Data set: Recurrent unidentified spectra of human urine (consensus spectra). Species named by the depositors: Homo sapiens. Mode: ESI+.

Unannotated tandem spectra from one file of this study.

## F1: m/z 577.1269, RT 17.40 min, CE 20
359.079 10
359.117 6
360.078 100
361.087 5
387.113 4
401.127 5
413.129 3
420.098 11
429.123 3
432.098 7
457.117 6
517.138 8
535.149 3
536.110 37

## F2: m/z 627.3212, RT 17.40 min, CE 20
159.117 2
178.226 9
308.006 2
335.863 2
341.883 2
377.091 6
378.095 6
379.097 7
437.149 2
439.119 3
469.144 2
577.405 2
620.153 2
627.320 100

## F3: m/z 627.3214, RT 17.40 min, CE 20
82.926 5
178.227 7
379.098 8
439.064 5
439.125 16
451.132 30
451.167 9
451.201 6
457.133 40
459.121 6
469.142 20
498.564 5
611.334 5
627.321 100

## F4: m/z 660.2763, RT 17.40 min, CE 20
76.900 3
76.971 2
87.972 2
158.949 2
176.070 100
181.189 2
202.118 2
309.181 19
331.376 2
352.103 10
359.161 4
470.126 3
484.242 15
564.588 2

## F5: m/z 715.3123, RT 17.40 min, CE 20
215.216 2
333.059 1
348.403 2
352.031 2
354.020 2
358.838 1
369.065 2
369.152 100
387.150 18
389.051 2
469.211 2
539.271 3
548.006 2
582.873 2

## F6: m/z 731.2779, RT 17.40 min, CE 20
80.998 6
155.973 5
385.117 34
403.091 25
403.128 100
421.139 5
445.140 8
457.135 5
459.118 5
471.118 31
543.139 12
555.248 90
561.148 23
731.281 17

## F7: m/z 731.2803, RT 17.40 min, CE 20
66.956 6
135.069 7
385.117 11
403.091 35
403.128 100
421.138 9
426.145 6
445.138 7
471.117 22
543.140 11
555.248 83
561.149 18
645.411 7
731.280 11

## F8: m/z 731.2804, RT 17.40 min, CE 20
178.228 4
385.118 28
403.092 8
403.128 100
421.139 8
445.138 10
471.118 26
473.131 4
501.129 5
543.139 9
555.248 94
555.298 4
561.149 17
731.280 10

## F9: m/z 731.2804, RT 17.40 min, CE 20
136.174 6
385.117 29
403.092 14
403.128 100
403.158 6
421.140 9
445.140 10
471.119 30
543.143 8
555.249 73
561.151 19
596.270 6
666.424 5
731.285 7

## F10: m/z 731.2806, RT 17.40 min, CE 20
385.118 35
403.091 15
403.128 100
421.138 6
431.121 4
445.139 9
459.121 5
471.118 19
501.128 5
543.138 10
555.249 88
561.150 24
603.815 4
731.280 12

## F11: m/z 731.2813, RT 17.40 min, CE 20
110.114 5
367.087 6
378.094 6
385.119 30
403.092 21
403.129 100
421.137 6
445.140 11
471.120 29
501.130 6
543.140 14
555.249 100
561.150 28
731.280 9

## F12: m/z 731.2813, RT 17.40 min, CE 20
125.026 6
185.872 6
365.873 6
385.118 27
403.091 35
403.129 98
421.139 6
445.139 11
471.118 25
543.141 10
550.287 6
555.249 100
561.150 28
731.283 10

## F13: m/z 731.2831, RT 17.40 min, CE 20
236.081 7
376.438 7
385.117 32
403.092 21
403.129 100
421.140 9
445.139 10
459.247 6
471.118 33
543.141 13
555.249 93
561.150 20
687.473 7
731.283 13

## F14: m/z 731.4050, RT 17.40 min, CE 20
77.022 6
87.025 6
118.920 4
207.209 6
287.821 7
291.899 6
303.924 6
338.949 6
425.691 6
448.935 5
455.519 6
613.627 6
689.108 7
731.404 100

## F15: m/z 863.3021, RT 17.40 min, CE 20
359.117 5
385.117 32
401.129 4
403.091 8
403.128 100
421.139 7
445.140 5
457.117 7
471.118 13
517.139 9
535.148 5
543.138 6
561.149 8
687.270 22

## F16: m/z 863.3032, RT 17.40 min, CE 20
178.225 6
219.883 4
260.013 5
385.118 24
403.093 6
403.128 100
429.123 5
441.110 5
471.117 21
517.140 12
535.150 5
543.140 5
561.150 6
687.272 17

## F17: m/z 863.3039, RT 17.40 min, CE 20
359.117 8
385.118 21
403.093 6
403.128 100
413.129 5
421.138 5
429.121 4
457.117 6
470.816 4
471.117 24
517.138 7
543.141 5
561.150 9
687.270 16

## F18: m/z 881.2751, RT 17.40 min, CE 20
227.058 9
227.070 2
357.084 2
359.079 63
360.086 2
385.079 3
397.466 2
401.091 2
403.090 100
456.109 2
535.111 27
536.884 2
646.412 2
705.246 2

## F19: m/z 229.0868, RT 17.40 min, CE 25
55.053 41
83.085 29
114.971 34
119.975 100
121.972 33
130.049 82
142.049 30
147.116 60
163.940 34
165.088 73
175.111 38
181.951 34
193.122 35
229.087 46

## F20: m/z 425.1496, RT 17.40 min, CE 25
159.117 8
193.054 8
211.065 39
229.075 11
237.044 42
245.070 28
249.112 18
249.147 20
255.055 100
263.080 8
273.065 12
383.993 7
402.001 7
425.148 32

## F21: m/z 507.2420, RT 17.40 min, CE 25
152.107 2
159.117 1
174.979 1
178.215 1
327.176 1
330.170 3
331.173 8
331.210 100
362.687 1
395.073 1
429.124 2
447.132 3
489.129 1
507.242 21

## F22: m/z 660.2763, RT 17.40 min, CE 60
55.054 3
126.091 3
133.052 3
135.036 2
161.047 25
176.070 100
184.056 2
229.822 2
287.330 2
406.412 2
429.902 2
461.134 2
463.922 2
551.947 2

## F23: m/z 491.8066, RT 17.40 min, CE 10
185.165 6
213.160 14
214.162 2
299.091 3
315.083 2
327.203 7
385.730 6
386.231 3
440.286 8
445.150 3
451.090 5
483.293 2
486.304 4
491.806 100

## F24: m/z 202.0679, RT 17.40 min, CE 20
114.956 8
116.963 5
116.975 39
132.970 79
134.985 6
150.980 13
159.969 4
160.965 100
160.990 6
178.908 3
178.960 14
178.975 25
179.001 21
197.012 6

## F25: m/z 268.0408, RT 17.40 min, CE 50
51.940 4
56.965 6
84.960 5
91.054 5
116.966 5
141.998 4
158.988 3
178.227 8
180.013 4
188.896 13
198.024 100
206.907 8
216.891 6
223.020 9

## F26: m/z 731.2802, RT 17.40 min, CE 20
385.117 27
403.128 100
421.138 7
426.144 2
431.123 2
445.138 10
459.118 4
471.118 22
501.128 4
543.139 9
555.248 84
561.149 17
713.269 2
731.280 16

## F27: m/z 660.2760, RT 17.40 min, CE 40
100.901 1
125.145 1
126.091 3
161.047 3
166.086 2
176.070 100
190.086 1
218.080 1
258.103 2
280.184 1
291.171 4
348.109 1
390.264 1
427.401 2

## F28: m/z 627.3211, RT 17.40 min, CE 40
245.070 9
261.043 7
281.069 11
303.089 7
341.061 8
379.075 22
397.085 33
433.122 8
439.122 23
451.134 41
457.133 70
469.143 14
569.315 79
627.321 100

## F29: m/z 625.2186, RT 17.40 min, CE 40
103.039 7
178.227 17
235.101 13
245.070 15
263.060 7
275.096 10
279.091 37
297.102 14
303.091 100
314.697 6
321.101 32
351.909 6
377.092 44
420.823 6

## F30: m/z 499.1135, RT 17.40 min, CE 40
225.080 5
233.086 5
243.091 8
245.070 5
251.097 5
253.112 5
261.081 39
279.091 100
297.101 32
305.070 13
323.081 73
341.092 65
374.207 5
476.106 7

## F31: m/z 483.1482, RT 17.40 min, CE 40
159.117 4
176.071 2
247.101 3
263.096 2
265.112 7
275.096 4
289.105 12
293.106 2
303.090 10
307.085 4
307.116 100
325.114 3
335.118 3
377.092 2

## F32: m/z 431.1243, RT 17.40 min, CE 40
98.976 18
116.986 22
162.992 23
177.007 21
189.007 29
190.987 25
205.003 28
208.997 18
227.096 48
245.107 52
261.042 100
269.107 20
297.102 26
315.112 28

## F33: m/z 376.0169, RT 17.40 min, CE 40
171.081 42
172.084 58
233.013 100
234.020 27
245.049 49
251.023 24
252.031 40
263.060 40
307.050 55
309.066 16
325.007 18
325.060 86
343.017 24
371.012 21

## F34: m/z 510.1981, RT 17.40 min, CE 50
69.033 2
77.039 2
95.049 3
105.034 23
113.096 2
255.087 13
257.103 5
269.103 2
270.099 100
271.106 6
273.098 9
303.866 2
405.166 3
482.951 2

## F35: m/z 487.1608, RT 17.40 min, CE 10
118.064 9
170.059 7
194.059 11
269.091 18
269.107 14
295.071 8
309.102 3
311.117 7
337.096 4
368.139 11
386.149 19
412.129 100
413.132 15
487.160 68

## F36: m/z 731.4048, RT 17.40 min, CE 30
51.958 5
80.896 7
128.132 4
130.001 4
175.926 6
303.069 6
337.073 7
372.034 7
377.095 6
500.611 6
534.935 6
618.681 6
710.459 7
731.404 100

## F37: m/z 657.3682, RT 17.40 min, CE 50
54.928 3
86.097 4
121.028 5
138.055 4
140.874 4
146.969 3
236.063 4
279.866 4
351.845 5
354.893 4
413.247 4
483.566 4
571.913 4
657.367 100

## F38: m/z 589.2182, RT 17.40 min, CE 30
225.080 17
243.091 78
245.070 14
261.101 22
267.091 23
281.070 8
285.102 43
299.081 11
313.097 19
341.092 41
351.185 9
395.211 9
401.113 100
413.185 26

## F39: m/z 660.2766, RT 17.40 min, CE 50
55.072 2
68.919 2
116.986 2
126.091 5
144.973 2
161.047 9
166.086 3
176.071 100
205.842 2
359.398 3
510.340 2
515.709 2
529.209 2
636.807 2

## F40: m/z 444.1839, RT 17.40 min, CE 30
85.026 8
197.040 4
208.093 31
226.104 87
227.107 5
241.067 28
259.078 56
280.086 4
309.111 50
318.116 45
346.110 17
365.076 4
377.099 7
444.184 100

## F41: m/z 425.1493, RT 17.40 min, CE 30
159.117 15
193.054 6
207.102 5
211.064 48
229.075 11
231.102 6
237.044 33
245.070 20
249.111 14
249.146 21
255.054 100
263.080 8
273.065 15
425.147 30

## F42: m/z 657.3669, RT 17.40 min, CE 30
657.367 100

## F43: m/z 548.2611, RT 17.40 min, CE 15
372.145 2
548.260 100

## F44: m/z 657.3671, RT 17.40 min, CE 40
138.055 1
657.367 100

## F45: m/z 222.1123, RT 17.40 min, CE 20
60.045 1
72.081 1
141.019 1
149.023 48
222.112 100

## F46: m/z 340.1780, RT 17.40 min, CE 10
339.668 1
340.178 100
340.357 1

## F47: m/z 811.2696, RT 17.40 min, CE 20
349.096 2
391.134 3
403.128 2
459.205 1
465.107 100
483.117 8
635.240 4

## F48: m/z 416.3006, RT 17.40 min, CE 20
60.080 1
89.059 1
143.106 3
149.132 1
177.090 1
205.085 1
219.173 1
223.096 1
237.184 2
240.062 2
241.141 2
321.205 1
339.216 1
416.300 100

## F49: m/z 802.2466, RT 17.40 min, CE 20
227.058 5
280.050 21
288.077 7
322.061 31
323.070 8
352.072 39
358.082 6
382.083 10
386.078 24
396.062 33
403.090 36
404.089 100
438.073 25
456.083 36

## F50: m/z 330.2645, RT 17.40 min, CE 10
330.066 1
330.136 3
330.174 1
330.226 8
330.264 100

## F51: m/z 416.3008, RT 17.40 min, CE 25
60.080 6
85.027 3
89.059 2
123.116 2
125.095 4
143.106 10
149.132 6
177.090 3
191.178 2
219.174 4
237.184 8
241.141 3
321.206 4
416.300 100

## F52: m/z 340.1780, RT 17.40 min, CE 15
129.029 1
142.037 2
186.062 1
340.178 100

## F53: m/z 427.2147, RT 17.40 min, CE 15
173.079 1
207.113 3
251.126 1
427.215 100

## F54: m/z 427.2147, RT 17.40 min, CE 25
173.079 1
207.113 75
251.126 2
427.215 100

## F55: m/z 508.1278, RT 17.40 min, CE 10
180.048 1
196.043 12
332.095 100
467.064 3
508.127 14

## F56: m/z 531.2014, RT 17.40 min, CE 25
277.095 100

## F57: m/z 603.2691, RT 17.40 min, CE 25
227.059 1
245.069 5
263.079 5
415.163 100
416.166 4
427.134 2

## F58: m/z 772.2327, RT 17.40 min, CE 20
135.117 3
193.120 4
351.142 31
369.152 100
370.155 21
403.090 1
404.089 4
425.072 6
426.070 54
444.081 14
483.085 1
772.234 4

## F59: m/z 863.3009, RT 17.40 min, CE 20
359.117 5
385.117 25
401.127 4
403.128 100
421.138 8
429.122 3
445.138 4
457.116 5
471.118 18
517.138 7
535.149 3
543.138 4
561.149 7
687.269 20

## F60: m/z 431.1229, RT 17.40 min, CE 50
56.965 16
84.960 7
116.986 7
144.981 8
146.997 12
149.012 9
159.033 10
162.992 24
227.096 100
245.106 27
250.111 13
255.090 8
269.106 10
297.101 16

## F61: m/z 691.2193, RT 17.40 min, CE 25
279.091 15
297.102 5
303.091 27
311.071 9
321.102 10
333.102 7
367.061 18
377.092 100
385.071 5
389.092 4
419.102 7
437.113 19
497.176 6
515.186 9

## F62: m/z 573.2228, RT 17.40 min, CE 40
170.996 3
186.992 2
209.085 2
227.059 21
227.096 3
245.070 100
263.081 30
268.086 2
281.107 2
287.080 10
297.065 2
297.101 3
321.101 2
397.256 3

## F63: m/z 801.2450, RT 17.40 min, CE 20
227.058 9
235.063 4
279.053 9
280.061 6
321.063 8
322.072 7
351.074 12
352.082 9
385.080 4
395.064 8
401.089 4
403.090 100
437.076 7
455.086 15

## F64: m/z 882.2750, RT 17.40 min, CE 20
227.057 3
246.066 3
288.077 6
358.082 4
359.079 17
360.078 42
386.078 21
403.090 29
404.089 100
420.098 6
422.099 4
432.099 3
535.110 3
536.110 35

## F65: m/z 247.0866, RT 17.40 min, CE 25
91.054 1
219.092 1
247.087 100

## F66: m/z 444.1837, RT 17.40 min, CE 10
259.077 1
377.099 1
444.185 100

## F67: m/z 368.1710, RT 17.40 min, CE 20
114.066 100
193.086 2
237.102 6
326.999 1

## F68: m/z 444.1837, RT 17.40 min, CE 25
85.026 4
208.093 19
226.104 51
241.067 18
259.078 37
269.077 6
280.086 4
309.111 36
318.116 34
327.122 3
346.110 9
365.076 3
377.099 6
444.184 100

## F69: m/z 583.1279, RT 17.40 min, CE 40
171.081 3
178.227 2
227.059 24
245.070 100
259.085 2
261.050 2
263.081 29
264.041 11
268.086 2
287.092 2

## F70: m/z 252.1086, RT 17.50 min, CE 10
210.903 14
211.027 8
211.064 6
228.914 65
228.924 16
229.037 5
229.075 34
229.092 100
233.889 5
246.901 5
246.925 10
247.084 9
247.103 45
252.111 60

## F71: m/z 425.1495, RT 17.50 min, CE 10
50.052 1
65.021 1
78.974 1
85.873 1
178.228 2
223.096 1
226.995 1
238.831 1
249.112 3
249.147 1
294.106 1
339.229 2
384.115 1
425.149 100

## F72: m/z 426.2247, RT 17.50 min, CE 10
83.031 2
146.977 2
153.195 2
178.228 4
205.187 2
222.094 2
241.118 10
250.089 3
283.129 3
319.297 2
394.344 2
403.127 5
408.215 3
426.224 100

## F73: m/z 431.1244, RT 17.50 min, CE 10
60.925 2
212.925 2
237.149 2
255.158 5
366.964 2
385.117 9
389.980 6
390.014 5
390.983 2
403.129 18
407.990 4
415.035 4
421.823 2
431.122 100

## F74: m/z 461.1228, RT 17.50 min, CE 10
267.123 10
285.073 6
285.133 7
292.949 3
297.081 3
381.082 6
383.077 4
401.089 100
401.113 4
404.096 3
420.085 5
425.072 3
443.081 16
461.120 34

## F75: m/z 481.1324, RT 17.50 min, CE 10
108.002 1
148.094 1
277.052 1
305.048 1
305.100 45
323.057 1
336.896 1
344.949 1
444.380 1
481.132 100

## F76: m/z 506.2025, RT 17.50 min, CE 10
96.975 2
191.084 2
195.073 2
207.983 3
212.078 2
216.012 2
237.103 2
254.832 2
291.017 2
312.002 5
330.171 100
413.723 2
488.033 3
506.197 5

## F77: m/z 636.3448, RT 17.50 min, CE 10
60.944 6
103.039 7
178.214 7
193.904 7
235.118 8
235.899 7
298.238 7
309.305 6
323.170 8
393.391 6
462.029 6
502.430 6
619.319 9
636.346 100

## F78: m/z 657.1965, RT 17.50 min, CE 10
237.101 1
366.139 2
469.091 26
470.095 3
481.164 33
482.168 5
487.102 15
657.196 100

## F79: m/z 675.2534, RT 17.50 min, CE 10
50.940 3
237.102 6
244.120 3
277.095 41
301.904 3
372.129 3
406.864 3
411.103 4
421.148 100
493.110 3
588.156 3
591.049 3
595.365 3
650.848 3

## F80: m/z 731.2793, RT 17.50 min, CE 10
57.057 2
91.077 2
113.893 2
168.000 3
229.138 2
237.769 3
247.782 3
352.704 3
403.090 6
555.249 10
561.149 6
719.972 3
731.279 100

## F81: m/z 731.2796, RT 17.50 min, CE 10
75.915 7
111.961 7
141.887 6
270.829 6
288.088 7
314.235 7
403.090 17
440.075 8
479.158 7
507.078 7
549.790 6
555.250 7
579.122 6
731.279 100

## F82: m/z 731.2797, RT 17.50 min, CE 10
53.903 6
71.007 5
111.870 6
125.991 4
143.035 5
151.965 7
403.089 10
462.029 6
462.386 6
525.219 6
561.150 8
601.432 6
630.119 6
731.279 100

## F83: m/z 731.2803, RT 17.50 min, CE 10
181.223 5
192.020 5
296.263 6
369.665 5
385.147 6
402.036 5
403.090 9
555.249 12
586.816 5
589.562 5
635.521 6
636.124 6
687.143 5
731.279 100

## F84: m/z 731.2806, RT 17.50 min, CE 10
79.110 1
152.156 2
216.220 1
223.201 2
398.751 1
403.090 11
403.127 4
427.498 2
456.087 2
543.135 2
555.247 15
561.149 5
727.185 2
731.279 100

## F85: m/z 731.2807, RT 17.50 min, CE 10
285.244 3
339.852 3
352.418 3
403.089 6
472.787 3
535.638 3
545.765 3
555.246 13
561.149 5
579.123 4
608.933 3
680.017 3
694.307 3
731.279 100

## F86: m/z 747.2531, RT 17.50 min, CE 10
65.025 2
93.106 2
120.107 2
177.967 2
235.806 2
383.078 3
397.064 2
401.089 100
493.783 2
494.971 2
561.149 2
571.217 10
577.121 7
747.254 9

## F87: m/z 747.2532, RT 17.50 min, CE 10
65.090 5
191.960 5
217.993 5
233.965 5
235.898 5
352.893 5
401.089 100
561.149 11
562.078 5
571.223 11
577.123 10
578.499 5
632.575 6
747.254 7

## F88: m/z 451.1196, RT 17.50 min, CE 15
194.977 7
293.097 10
298.999 49
317.087 8
329.086 7
345.081 41
349.088 12
363.091 10
373.076 17
391.086 100
392.090 7
405.085 54
433.109 9
451.120 52

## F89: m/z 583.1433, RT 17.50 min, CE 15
219.039 24
237.102 10
271.759 6
329.039 9
335.773 6
347.047 10
374.272 5
407.168 8
423.922 7
486.150 6
504.161 13
529.155 19
547.167 100
583.143 41

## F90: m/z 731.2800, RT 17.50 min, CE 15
173.106 5
178.226 10
288.139 6
331.864 6
403.089 17
403.127 36
445.138 7
471.117 13
529.484 6
543.140 10
555.247 96
561.148 28
653.115 5
731.280 100

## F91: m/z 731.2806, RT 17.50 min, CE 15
273.791 5
311.916 5
338.170 5
358.188 4
385.117 13
403.091 21
403.128 42
445.140 4
471.117 14
543.138 12
555.248 100
561.148 28
713.269 7
731.279 87
